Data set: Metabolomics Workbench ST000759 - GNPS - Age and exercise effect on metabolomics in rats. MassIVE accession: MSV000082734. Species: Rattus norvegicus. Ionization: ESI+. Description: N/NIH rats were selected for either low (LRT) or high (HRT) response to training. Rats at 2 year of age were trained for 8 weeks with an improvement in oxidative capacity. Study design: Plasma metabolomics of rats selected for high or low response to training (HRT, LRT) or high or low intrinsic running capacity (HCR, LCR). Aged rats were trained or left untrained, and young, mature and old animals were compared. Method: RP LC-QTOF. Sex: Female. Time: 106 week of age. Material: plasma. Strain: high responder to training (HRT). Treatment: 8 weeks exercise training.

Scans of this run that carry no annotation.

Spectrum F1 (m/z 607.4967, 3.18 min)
323.224 : 999, 607.493 : 809, 487.229 : 22

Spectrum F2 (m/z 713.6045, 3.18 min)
368.285 : 999, 367.281 : 632, 369.289 : 623,
653.544 : 100, 593.514 : 27

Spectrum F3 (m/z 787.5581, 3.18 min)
787.560 : 999, 443.267 : 757, 727.536 : 294,
309.209 : 151, 383.248 : 105, 653.499 : 91,
401.258 : 37, 667.533 : 35, 184.075 : 23,
635.493 : 19, 503.200 : 19, 727.457 : 17,
607.498 : 17

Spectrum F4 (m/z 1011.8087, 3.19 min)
1011.808 : 999, 667.515 : 854, 727.538 : 101,
309.209 : 39, 653.491 : 27, 635.490 : 25

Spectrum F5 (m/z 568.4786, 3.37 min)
568.478 : 999, 551.451 : 363, 550.345 : 96,
327.200 : 63, 515.450 : 60, 285.297 : 55,
133.085 : 52, 88.113 : 45, 508.232 : 45,
508.202 : 42, 550.438 : 38, 465.220 : 35,
284.293 : 31, 213.145 : 30, 311.291 : 29,
550.380 : 29, 508.293 : 28, 507.447 : 28

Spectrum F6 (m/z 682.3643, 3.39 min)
682.363 : 999, 637.338 : 228, 665.343 : 33,
581.279 : 29, 353.186 : 18, 531.275 : 15,
525.219 : 10, 608.255 : 9, 59.063 : 8,
622.168 : 6, 581.247 : 6, 119.084 : 5

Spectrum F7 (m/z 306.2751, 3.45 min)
306.276 : 999, 88.113 : 245, 289.153 : 145,
289.275 : 109, 113.060 : 90, 219.172 : 89,
141.939 : 76, 88.121 : 47, 246.055 : 44,
223.126 : 42, 135.073 : 33, 227.204 : 32,
201.946 : 30, 202.004 : 30, 111.077 : 30,
69.031 : 24, 55.056 : 16, 289.236 : 12

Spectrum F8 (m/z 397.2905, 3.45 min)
397.293 : 999, 285.164 : 224, 173.040 : 176,
337.244 : 169, 155.030 : 146, 88.114 : 104,
256.962 : 85, 323.230 : 61, 102.131 : 57,
119.087 : 49, 310.147 : 40, 59.066 : 33,
195.108 : 32, 338.251 : 31, 251.108 : 27,
81.036 : 20, 316.309 : 20, 263.126 : 18

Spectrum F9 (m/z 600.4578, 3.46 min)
600.459 : 999, 415.250 : 149, 177.090 : 106,
133.086 : 30, 583.432 : 24, 177.110 : 20,
541.330 : 20, 89.061 : 9, 133.064 : 7,
221.135 : 7, 371.225 : 6, 598.563 : 6

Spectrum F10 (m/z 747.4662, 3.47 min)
618.315 : 999, 747.468 : 548, 674.380 : 383,
562.255 : 350, 506.190 : 296, 730.447 : 249,
438.201 : 147, 276.099 : 132, 177.091 : 109,
600.305 : 105, 178.093 : 56, 382.141 : 52,
413.269 : 51, 544.243 : 51, 163.110 : 43,
400.156 : 41, 294.112 : 39, 456.213 : 39

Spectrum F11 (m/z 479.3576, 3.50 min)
88.113 : 999, 89.116 : 234

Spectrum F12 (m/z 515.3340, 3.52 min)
515.331 : 999, 471.342 : 301, 453.334 : 143,
480.375 : 30, 413.267 : 27, 125.109 : 25,
417.257 : 23, 455.309 : 23, 231.100 : 22,
303.262 : 19, 416.210 : 18, 100.114 : 18,
462.371 : 17, 497.396 : 16, 455.231 : 15,
229.118 : 14, 455.069 : 13, 455.217 : 13

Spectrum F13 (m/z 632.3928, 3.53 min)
632.389 : 999, 102.128 : 197, 533.278 : 101,
242.287 : 61, 219.171 : 45, 425.326 : 40,
532.282 : 38, 220.174 : 36, 573.165 : 20,
614.153 : 19, 570.204 : 18, 570.162 : 17,
100.110 : 16, 572.164 : 16, 542.141 : 15,
120.092 : 13, 119.089 : 13, 597.429 : 10

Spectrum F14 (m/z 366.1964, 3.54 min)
279.093 : 999, 88.113 : 428, 324.192 : 97,
201.050 : 89, 223.111 : 82, 331.955 : 32,
180.075 : 32, 265.155 : 30, 239.147 : 27,
314.927 : 24, 306.155 : 23

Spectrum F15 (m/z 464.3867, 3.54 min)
429.086 : 999, 74.098 : 785, 341.018 : 530,
447.093 : 259, 447.289 : 166, 147.064 : 85,
223.061 : 83, 429.373 : 73, 88.112 : 56,
171.137 : 52, 391.288 : 46, 165.091 : 44,
431.090 : 38, 447.363 : 36, 446.385 : 36,
363.220 : 35, 326.966 : 31, 125.002 : 30

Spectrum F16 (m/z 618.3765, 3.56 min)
618.374 : 999, 88.113 : 222, 559.164 : 15,
228.264 : 15, 558.200 : 12, 558.146 : 9,
559.188 : 8, 616.426 : 7, 425.339 : 6,
531.268 : 6

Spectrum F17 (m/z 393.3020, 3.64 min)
149.023 : 999, 150.027 : 807, 151.028 : 532,
167.031 : 102, 281.167 : 100, 169.037 : 83,
168.036 : 79, 280.164 : 68, 263.153 : 41,
71.087 : 41, 113.132 : 35, 279.162 : 29,
57.073 : 27, 114.133 : 24, 121.032 : 20

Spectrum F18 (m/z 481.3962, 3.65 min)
327.289 : 999, 421.272 : 486, 463.316 : 327,
169.024 : 256, 481.396 : 215, 88.113 : 132,
113.002 : 62, 89.117 : 58, 437.248 : 39,
446.388 : 28, 271.265 : 24, 413.273 : 21

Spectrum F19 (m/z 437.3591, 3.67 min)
392.286 : 999, 149.023 : 617, 150.026 : 272,
280.158 : 131, 167.033 : 128, 391.276 : 103,
261.149 : 71, 168.037 : 68, 279.158 : 62,
377.245 : 59, 256.962 : 44, 71.087 : 43,
392.361 : 37, 262.154 : 32, 389.229 : 30,
377.193 : 29, 113.133 : 27, 57.074 : 26

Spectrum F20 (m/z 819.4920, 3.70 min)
742.440 : 999, 429.238 : 958, 819.504 : 803,
524.275 : 92, 219.175 : 92, 306.108 : 62,
801.584 : 37, 616.174 : 33, 184.077 : 25,
220.095 : 22, 759.455 : 22

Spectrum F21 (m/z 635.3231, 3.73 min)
635.326 : 999, 579.264 : 209, 523.195 : 158,
467.135 : 76, 219.173 : 33, 361.095 : 24,
163.110 : 24, 271.207 : 19, 223.050 : 16,
594.140 : 16, 573.184 : 13, 279.116 : 13,
335.178 : 13, 519.104 : 11, 417.150 : 10,
241.195 : 9, 618.180 : 8, 245.138 : 7

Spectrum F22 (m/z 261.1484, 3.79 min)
98.976 : 999, 140.002 : 505, 141.005 : 442,
141.038 : 413, 201.075 : 314, 160.005 : 240,
99.978 : 190, 143.058 : 151, 173.100 : 125,
159.026 : 119, 102.127 : 64, 107.067 : 33,
89.116 : 30

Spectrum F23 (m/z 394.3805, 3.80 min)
59.063 : 999, 394.377 : 702, 151.029 : 383,
150.027 : 364, 149.023 : 262, 377.324 : 164,
152.030 : 106, 349.327 : 104, 195.127 : 76,
168.035 : 42, 170.046 : 36, 58.075 : 35,
114.135 : 35, 195.114 : 34, 88.112 : 33,
282.168 : 31, 263.156 : 30, 127.088 : 29

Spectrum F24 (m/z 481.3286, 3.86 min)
327.288 : 999, 481.331 : 438, 88.113 : 422,
89.117 : 239, 257.002 : 58, 413.270 : 57,
90.119 : 53, 446.381 : 47, 463.412 : 40,
420.982 : 38, 361.062 : 33, 421.218 : 31,
59.065 : 31, 463.260 : 30, 272.954 : 27,
421.263 : 26, 439.267 : 21

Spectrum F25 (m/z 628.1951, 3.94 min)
371.099 : 999, 355.068 : 933, 628.189 : 828,
445.120 : 330, 223.063 : 238, 281.050 : 225,
266.999 : 201, 341.016 : 181, 429.087 : 155,
297.078 : 90, 593.154 : 89, 207.032 : 72,
611.168 : 42, 241.075 : 37, 389.111 : 29,
611.298 : 23, 503.120 : 21, 583.404 : 20

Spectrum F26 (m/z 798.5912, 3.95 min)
391.283 : 999, 798.580 : 210, 149.023 : 194,
279.159 : 88, 167.033 : 64, 261.147 : 37,
780.548 : 33, 408.311 : 27, 113.132 : 21

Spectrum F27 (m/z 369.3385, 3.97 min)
324.326 : 999, 85.066 : 54, 267.268 : 38,
88.114 : 37, 308.982 : 34, 59.065 : 26,
310.176 : 24

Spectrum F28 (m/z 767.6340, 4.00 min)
483.351 : 999, 767.629 : 734, 750.605 : 386,
175.133 : 87, 233.174 : 69, 291.215 : 41,
117.092 : 41

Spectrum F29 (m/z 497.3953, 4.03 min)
415.270 : 999, 462.403 : 737, 437.337 : 570,
453.265 : 518, 59.062 : 510, 479.335 : 500,
414.281 : 450, 184.070 : 440, 462.365 : 428,
480.389 : 404, 420.350 : 318, 284.176 : 298,
480.293 : 242, 415.290 : 225, 413.265 : 225,
377.189 : 172, 437.357 : 154, 441.225 : 139

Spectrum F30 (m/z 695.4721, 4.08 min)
580.533 : 999, 219.174 : 536, 678.436 : 147,
489.187 : 72, 635.205 : 69, 635.267 : 60,
413.265 : 56, 635.297 : 52, 678.408 : 45,
213.030 : 44, 591.294 : 44, 305.137 : 40,
163.112 : 38, 591.111 : 33, 242.116 : 32,
678.470 : 31, 635.372 : 30, 59.063 : 30

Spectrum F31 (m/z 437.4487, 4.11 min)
392.287 : 999, 149.023 : 682, 150.026 : 326,
88.113 : 215, 437.442 : 175, 167.033 : 123,
391.283 : 92, 280.163 : 87, 279.160 : 79,
168.037 : 56, 113.132 : 48, 256.961 : 44,
350.340 : 42, 262.149 : 38, 261.149 : 31,
338.335 : 29, 71.087 : 26, 377.327 : 23

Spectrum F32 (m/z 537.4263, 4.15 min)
537.424 : 999, 59.062 : 165, 433.290 : 47,
417.288 : 46, 520.139 : 21, 477.203 : 19,
417.315 : 15, 504.114 : 15, 281.042 : 13,
519.446 : 12, 477.338 : 11, 282.051 : 10,
414.089 : 9, 146.152 : 9, 375.278 : 9,
88.114 : 9, 433.239 : 8, 393.281 : 8

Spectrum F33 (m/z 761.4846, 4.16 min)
761.484 : 999, 219.174 : 564, 744.462 : 83,
184.073 : 49, 688.400 : 37, 701.380 : 37,
179.106 : 27, 614.183 : 25, 701.511 : 22,
744.557 : 18, 701.166 : 16, 701.283 : 13,
371.204 : 12, 163.111 : 12

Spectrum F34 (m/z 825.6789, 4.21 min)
541.392 : 999, 825.673 : 829, 808.646 : 401,
175.132 : 78, 233.174 : 63, 291.215 : 46,
117.091 : 39, 349.258 : 30

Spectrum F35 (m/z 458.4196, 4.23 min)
398.296 : 999, 458.413 : 897, 88.113 : 638,
423.363 : 334, 441.368 : 137, 397.292 : 135,
173.041 : 99, 285.172 : 79, 441.326 : 69,
121.103 : 66, 156.038 : 62, 175.151 : 59,
174.045 : 53, 191.181 : 49, 440.362 : 44,
315.170 : 43, 229.196 : 42, 231.209 : 40

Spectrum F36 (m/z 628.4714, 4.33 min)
177.091 : 999, 569.358 : 827, 611.429 : 571,
587.411 : 201, 415.231 : 145, 611.486 : 120,
238.152 : 114, 133.064 : 100, 414.273 : 77,
413.268 : 70, 104.106 : 63, 119.086 : 62,
453.352 : 62, 371.087 : 55, 477.352 : 53,
467.368 : 52, 485.351 : 49, 569.325 : 48

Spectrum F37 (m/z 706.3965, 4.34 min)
706.399 : 999, 88.113 : 138, 184.073 : 125,
413.266 : 123, 644.404 : 97, 689.455 : 63,
316.191 : 53, 646.172 : 45, 646.416 : 45,
525.798 : 27, 621.169 : 26, 309.197 : 24,
671.474 : 23, 646.191 : 23, 644.277 : 23,
414.287 : 18, 185.090 : 16, 618.182 : 13

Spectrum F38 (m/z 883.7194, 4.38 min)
599.433 : 999, 883.715 : 905, 866.688 : 351,
175.132 : 74, 233.174 : 61, 291.215 : 42,
349.257 : 34, 117.091 : 32, 407.299 : 21

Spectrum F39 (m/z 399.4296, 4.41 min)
88.113 : 999, 339.343 : 440, 399.430 : 410,
299.161 : 242, 199.073 : 165, 338.968 : 94,
381.317 : 93, 322.322 : 64, 338.337 : 59,
256.966 : 46, 101.098 : 46, 59.063 : 44,
312.320 : 44, 381.305 : 42, 143.009 : 41,
304.307 : 37, 312.185 : 33, 57.074 : 25

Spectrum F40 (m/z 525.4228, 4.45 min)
184.072 : 999, 525.426 : 893, 508.305 : 664,
376.289 : 616, 465.312 : 610, 437.307 : 507,
185.074 : 487, 465.293 : 262, 413.280 : 247,
507.363 : 195, 405.227 : 174, 361.321 : 165,
186.997 : 158, 59.064 : 155, 361.332 : 132,
186.992 : 118, 448.291 : 110, 420.353 : 107

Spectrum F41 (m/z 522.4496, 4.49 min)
522.449 : 999, 88.113 : 944, 132.137 : 676,
360.326 : 313, 416.280 : 275, 361.327 : 238,
487.357 : 177, 487.381 : 150, 184.075 : 149,
462.284 : 129, 487.393 : 88, 445.339 : 84,
338.348 : 74, 504.342 : 67, 462.310 : 65,
421.347 : 62, 132.112 : 57, 184.982 : 54

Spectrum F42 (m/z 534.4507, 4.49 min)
534.452 : 999, 435.347 : 654, 397.056 : 327,
361.325 : 311, 100.111 : 274, 439.128 : 202,
369.010 : 126, 360.331 : 124, 197.125 : 91,
295.188 : 80, 433.148 : 78, 376.292 : 73,
321.020 : 67, 436.305 : 59, 153.053 : 58,
235.170 : 57, 357.068 : 53, 155.075 : 47

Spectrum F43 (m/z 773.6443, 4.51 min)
436.309 : 999, 773.640 : 744, 376.289 : 109,
436.403 : 36, 391.284 : 26, 435.403 : 23

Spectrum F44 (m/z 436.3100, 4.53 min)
391.282 : 999, 376.288 : 995, 149.023 : 796,
167.032 : 143, 279.158 : 137, 374.275 : 120,
419.166 : 117, 261.147 : 46, 419.311 : 44,
113.133 : 41, 98.975 : 28, 418.332 : 24,
57.072 : 23, 71.086 : 22, 372.270 : 21

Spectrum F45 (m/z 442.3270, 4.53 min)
360.324 : 999, 442.325 : 898, 104.993 : 308,
102.127 : 250, 425.277 : 210, 88.114 : 176,
407.258 : 137, 369.242 : 131, 217.931 : 50,
425.312 : 47, 425.408 : 47, 357.147 : 43

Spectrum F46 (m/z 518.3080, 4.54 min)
518.312 : 999, 360.325 : 659, 458.275 : 180,
417.165 : 155, 180.982 : 152, 473.317 : 118,
361.189 : 96, 100.114 : 83, 417.256 : 78,
458.300 : 61, 421.346 : 59, 88.113 : 51,
500.451 : 32, 474.234 : 31, 417.238 : 29,
385.325 : 28, 305.140 : 25, 483.389 : 21

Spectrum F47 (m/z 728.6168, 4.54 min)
391.283 : 999, 149.023 : 356, 279.163 : 163,
167.035 : 110, 728.618 : 80, 261.149 : 77,
338.341 : 65, 113.132 : 33, 360.326 : 24,
710.833 : 22, 57.080 : 21

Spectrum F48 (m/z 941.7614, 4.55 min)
941.758 : 999, 657.477 : 987, 924.730 : 346,
175.132 : 60, 233.173 : 55, 291.217 : 41,
349.258 : 39, 117.091 : 31, 407.297 : 23

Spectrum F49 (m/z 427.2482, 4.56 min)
427.250 : 999, 179.001 : 184, 164.985 : 109,
247.064 : 94, 261.078 : 33, 88.114 : 24,
329.144 : 20, 194.996 : 14, 180.981 : 9,
409.347 : 7, 205.017 : 7, 263.052 : 6

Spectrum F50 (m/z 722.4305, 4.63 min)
722.426 : 999, 102.128 : 383, 621.308 : 161,
509.185 : 12, 100.113 : 11, 720.122 : 10,
60.083 : 9, 565.247 : 9, 101.111 : 8

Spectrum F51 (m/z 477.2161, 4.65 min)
417.159 : 999, 335.177 : 564, 361.097 : 401,
279.116 : 272, 271.206 : 191, 223.051 : 170,
305.034 : 159, 215.143 : 114, 477.214 : 62,
213.162 : 39, 243.174 : 34, 159.080 : 33,
193.041 : 28, 205.041 : 21, 57.072 : 20

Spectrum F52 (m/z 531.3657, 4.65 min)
59.063 : 999, 377.094 : 772, 496.441 : 708,
147.019 : 289, 119.082 : 260

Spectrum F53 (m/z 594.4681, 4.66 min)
397.382 : 999, 184.073 : 447, 576.438 : 247,
104.109 : 83, 577.448 : 39, 243.214 : 26,
161.134 : 25, 411.383 : 24, 517.367 : 23

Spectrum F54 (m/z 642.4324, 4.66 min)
625.322 : 999, 513.198 : 105, 569.258 : 96,
512.190 : 87, 624.320 : 45, 568.257 : 44,
511.190 : 32, 456.128 : 23

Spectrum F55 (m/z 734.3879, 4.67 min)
734.387 : 999, 621.311 : 551, 114.067 : 129,
565.244 : 64, 509.185 : 63, 114.093 : 52,
674.203 : 51, 675.398 : 38, 616.190 : 27,
215.132 : 22, 113.068 : 21, 646.297 : 17,
638.142 : 17, 453.124 : 14, 279.118 : 14,
184.080 : 13, 622.323 : 12

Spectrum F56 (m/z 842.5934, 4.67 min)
842.590 : 999, 824.578 : 129, 184.073 : 121,
742.501 : 31, 839.905 : 9, 702.486 : 8,
806.560 : 7, 722.256 : 6, 702.462 : 6

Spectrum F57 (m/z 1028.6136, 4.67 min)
621.310 : 999, 638.338 : 342, 1028.614 : 130,
565.246 : 109, 509.185 : 62, 391.284 : 24

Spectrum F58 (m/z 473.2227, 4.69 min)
417.160 : 999, 473.220 : 538, 147.020 : 93,
361.097 : 71, 305.034 : 46, 165.032 : 36,
147.118 : 34, 229.003 : 31, 361.194 : 27,
210.993 : 27

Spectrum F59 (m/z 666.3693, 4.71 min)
621.309 : 999, 666.366 : 867, 509.184 : 123,
565.247 : 96, 453.122 : 28, 433.152 : 23,
335.177 : 22

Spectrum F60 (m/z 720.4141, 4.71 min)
720.412 : 999, 100.113 : 130, 621.308 : 109,
83.087 : 9, 718.117 : 8, 509.182 : 8,
565.248 : 5

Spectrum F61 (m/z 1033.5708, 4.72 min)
1033.567 : 999, 643.290 : 731, 413.266 : 413

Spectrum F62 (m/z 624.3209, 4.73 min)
624.318 : 999, 512.193 : 183, 568.255 : 151,
511.190 : 92, 567.250 : 45, 455.128 : 38,
456.129 : 35, 510.186 : 28, 336.182 : 23,
224.056 : 22, 280.117 : 21, 337.184 : 20,
223.053 : 18, 225.058 : 18, 281.121 : 17,
272.208 : 17, 279.115 : 14, 454.126 : 13

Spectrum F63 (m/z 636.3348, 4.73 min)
621.308 : 999, 619.289 : 596, 430.378 : 253,
636.344 : 154, 509.167 : 138, 565.194 : 97,
429.384 : 42

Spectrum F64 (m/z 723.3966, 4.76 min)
102.128 : 999, 622.313 : 910, 103.132 : 212,
621.305 : 212, 510.188 : 55, 566.250 : 40,
721.125 : 31, 509.181 : 24, 60.083 : 22

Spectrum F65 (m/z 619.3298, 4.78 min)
265.101 : 999, 337.155 : 664, 499.267 : 422,
321.166 : 338, 431.149 : 196, 353.121 : 177,
297.240 : 163, 262.982 : 153, 560.179 : 112

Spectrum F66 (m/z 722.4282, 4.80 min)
722.427 : 999, 102.129 : 356, 621.309 : 136,
100.113 : 11, 509.186 : 10, 60.083 : 8,
720.128 : 8, 101.111 : 8, 565.247 : 8

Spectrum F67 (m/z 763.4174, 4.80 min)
143.155 : 999, 143.117 : 928, 616.175 : 732,
703.303 : 504, 746.490 : 114, 643.282 : 83,
621.314 : 61, 143.080 : 59, 184.075 : 57,
643.304 : 45, 414.275 : 44, 701.356 : 42,
574.499 : 40, 142.135 : 35, 614.169 : 24,
621.292 : 21, 745.557 : 20

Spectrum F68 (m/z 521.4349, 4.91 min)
417.158 : 999, 521.434 : 172, 361.096 : 98,
147.020 : 94, 305.032 : 45, 229.002 : 44,
165.031 : 35, 59.063 : 35, 147.117 : 27,
210.993 : 27, 102.128 : 21

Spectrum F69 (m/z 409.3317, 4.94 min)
149.023 : 999, 392.289 : 786, 150.026 : 441,
409.331 : 381, 167.034 : 138, 280.164 : 81,
168.037 : 67, 373.309 : 59, 71.087 : 53,
265.178 : 52, 151.078 : 51, 279.154 : 49,
165.090 : 41, 57.074 : 37, 262.151 : 33,
317.241 : 28, 307.212 : 28, 355.302 : 27

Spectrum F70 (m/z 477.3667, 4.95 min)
417.160 : 999, 477.373 : 506, 335.178 : 491,
361.098 : 395, 279.115 : 228, 271.206 : 225,
59.063 : 176, 305.035 : 129, 215.142 : 100,
223.049 : 86, 445.372 : 65, 213.163 : 64,
193.045 : 64, 417.187 : 31, 159.081 : 31,
243.170 : 29, 459.382 : 26, 86.097 : 21

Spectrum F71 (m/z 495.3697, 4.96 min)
413.266 : 999, 419.351 : 456, 495.365 : 315,
153.054 : 60, 435.346 : 55, 301.147 : 53,
381.346 : 53, 391.350 : 46, 125.062 : 33,
421.359 : 28, 449.354 : 25, 375.327 : 23

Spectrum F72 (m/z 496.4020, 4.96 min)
414.274 : 999, 419.352 : 732, 177.092 : 507,
317.325 : 491, 420.359 : 335, 335.339 : 285,
479.381 : 256, 353.335 : 242, 283.175 : 237,
335.323 : 188, 184.069 : 159, 184.081 : 136,
155.070 : 130, 461.362 : 126, 436.314 : 124,
436.350 : 124, 420.339 : 119, 133.062 : 97

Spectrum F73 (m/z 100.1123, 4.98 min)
55.057 : 999, 83.087 : 799, 100.114 : 707,
53.042 : 36, 58.069 : 32

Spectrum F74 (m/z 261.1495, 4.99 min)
98.977 : 999, 140.002 : 368, 99.980 : 357,
141.005 : 224, 139.003 : 198, 201.094 : 188,
141.040 : 182, 200.051 : 180, 160.036 : 129,
200.949 : 108, 201.054 : 87, 178.016 : 82,
159.037 : 80, 178.079 : 61, 159.999 : 58,
102.124 : 46, 201.038 : 43, 159.029 : 42
